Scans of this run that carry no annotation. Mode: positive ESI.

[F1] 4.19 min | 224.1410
peak_mz, RA
58.0639, 342
79.0540, 843
91.0539, 723
93.0702, 2963
97.9690, 1290
101.9506, 1824
121.0651, 3003
137.9652, 344
141.9554, 422
142.9729, 322
165.0549, 10000
166.0575, 856

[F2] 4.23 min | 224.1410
peak_mz, RA
58.0649, 427
60.0811, 650
79.0540, 1268
93.0703, 3349
97.9687, 1323
101.9499, 1506
121.0660, 2493
122.0689, 387
137.9651, 346
141.9585, 648
142.9766, 512
165.0551, 10000
166.0578, 736

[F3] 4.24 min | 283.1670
peak_mz, RA
151.0686, 7617
161.0604, 5902
177.0884, 10000
195.0779, 4190
200.1960, 5025
267.1860, 5530
269.0472, 8762

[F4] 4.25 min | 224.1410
peak_mz, RA
79.0542, 1315
93.0708, 3074
94.0706, 579
97.9677, 993
101.9506, 1615
121.0660, 2298
137.9669, 360
138.9717, 352
141.9594, 454
142.9776, 386
165.0553, 10000
166.0585, 574
182.9612, 305
195.0533, 343

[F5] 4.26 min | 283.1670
peak_mz, RA
76.0410, 2979
81.0669, 6350
83.0829, 3932
89.0624, 3372
144.0417, 3203
146.1166, 3034
150.0894, 3081
163.1148, 4932
163.9776, 7303
177.0900, 10000
182.0796, 9897
200.8759, 3538
210.9964, 3145
229.1921, 3203
231.0690, 6350
245.0373, 5731
246.0783, 5782
267.1727, 4662

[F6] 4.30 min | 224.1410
peak_mz, RA
58.0656, 575
79.0554, 845
93.0703, 3136
94.0738, 356
97.9695, 1084
101.9508, 2135
119.0489, 394
121.0653, 2810
141.9383, 323
141.9590, 877
165.0551, 10000
166.0578, 984

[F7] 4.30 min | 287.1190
peak_mz, RA
86.9775, 660
111.0455, 742
123.0443, 2334
128.0155, 778
139.0404, 6327
147.0548, 774
156.0632, 4714
163.0428, 1073
165.0479, 813
168.9200, 695
177.1726, 742
182.0779, 10000
205.9718, 931
213.0503, 1709
247.0284, 1049
249.0503, 1614
267.0658, 1674
271.0645, 849

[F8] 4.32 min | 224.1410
peak_mz, RA
58.0649, 323
79.0544, 511
93.0706, 3483
97.9698, 1486
101.9512, 1919
119.0495, 513
121.0646, 2862
141.9599, 969
165.0554, 10000
166.0604, 1005
207.9914, 420

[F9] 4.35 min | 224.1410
peak_mz, RA
79.0553, 1439
93.0704, 3952
97.9701, 1471
101.9507, 2102
119.0484, 418
121.0654, 2958
137.9645, 425
138.9714, 503
141.9361, 304
141.9587, 783
142.9759, 394
165.0554, 10000
166.0605, 772
179.9944, 351
182.9611, 478
207.9915, 399

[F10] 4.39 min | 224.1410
peak_mz, RA
79.0549, 379
93.0702, 3619
97.9687, 1243
99.9692, 403
101.9510, 2344
119.0485, 396
121.0650, 3122
138.9733, 341
141.9589, 671
142.9747, 578
165.0551, 10000
166.0606, 908
182.9628, 416

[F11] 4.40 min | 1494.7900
peak_mz, RA
168.0609, 946
204.0857, 3906
205.0929, 594
222.0972, 1754
258.1020, 785
261.1865, 523
279.1058, 533
293.1274, 459
336.1298, 10000
337.1350, 1726
354.1400, 4294
355.1444, 1267
456.3536, 436
468.1782, 533
471.1309, 427
482.1866, 2480
482.2101, 598
500.1968, 969

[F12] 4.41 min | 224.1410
peak_mz, RA
79.0543, 1137
91.0561, 392
93.0714, 3448
94.0725, 389
97.9689, 1246
101.9498, 2569
119.0445, 345
121.0660, 3270
122.0702, 370
137.9642, 356
141.9585, 437
165.0557, 10000
166.0583, 723
182.9606, 450

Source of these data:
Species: Camellia sinensis
Material: green tea
Project: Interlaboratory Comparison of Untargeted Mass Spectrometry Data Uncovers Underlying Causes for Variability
